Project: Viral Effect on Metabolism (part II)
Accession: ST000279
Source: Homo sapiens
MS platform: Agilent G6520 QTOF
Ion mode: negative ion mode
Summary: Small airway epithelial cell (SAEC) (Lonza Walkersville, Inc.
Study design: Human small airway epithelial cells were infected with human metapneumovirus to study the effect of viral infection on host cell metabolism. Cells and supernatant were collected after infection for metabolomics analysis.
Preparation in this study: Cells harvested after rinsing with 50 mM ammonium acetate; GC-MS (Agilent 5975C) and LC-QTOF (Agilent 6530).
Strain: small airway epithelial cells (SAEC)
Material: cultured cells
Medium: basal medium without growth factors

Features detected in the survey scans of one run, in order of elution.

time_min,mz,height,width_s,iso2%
32.96,125.008,1.1e3,50,-
32.96,176.984,1.1e3,68,-
32.98,263.103,1.5e3,22,-
32.98,1041.043,1.3e3,69,-
33.01,473.286,1.1e3,22,-
33.03,352.037,2.0e3,118,-
33.03,196.999,1.4e3,14,-
33.03,210.923,1.3e3,24,-
33.05,447.272,1.5e3,194,-
33.06,318.150,1.5e3,12,-
33.06,388.815,1.1e3,65,-
33.08,271.021,2.1e3,12,-
33.10,366.052,1.3e3,194,-
33.11,286.100,2.3e3,17,-
33.11,269.247,1.3e3,80,-
33.11,119.137,1.2e3,8,-
33.11,277.053,1.1e3,17,-
33.13,365.260,1.5e3,59,-
33.15,271.026,1.9e3,16,-
33.15,196.993,1.2e3,22,-
33.16,211.065,2.2e3,62,-
33.16,347.011,1.2e3,27,-
33.18,250.032,1.1e3,13,-
33.20,194.939,2.0e3,177,-
33.20,344.994,1.5e3,13,-
33.25,480.968,1.4e3,8,-
33.26,276.049,1.3e3,54,-
33.28,377.187,1.1e3,42,-
33.30,248.050,1.8e3,31,-
33.31,307.015,1.9e3,21,-
33.31,311.168,1.6e3,178,-
33.31,196.997,1.2e3,5,-
33.33,261.126,1.1e3,28,-
33.35,188.939,1.2e3,54,-
33.35,372.109,1.2e3,130,-
33.35,450.106,1.1e3,18,-
33.41,530.966,1.2e3,138,-
33.43,293.178,1.1e3,64,-
33.45,407.278,1.3e3,155,-
33.46,344.992,1.4e3,30,-
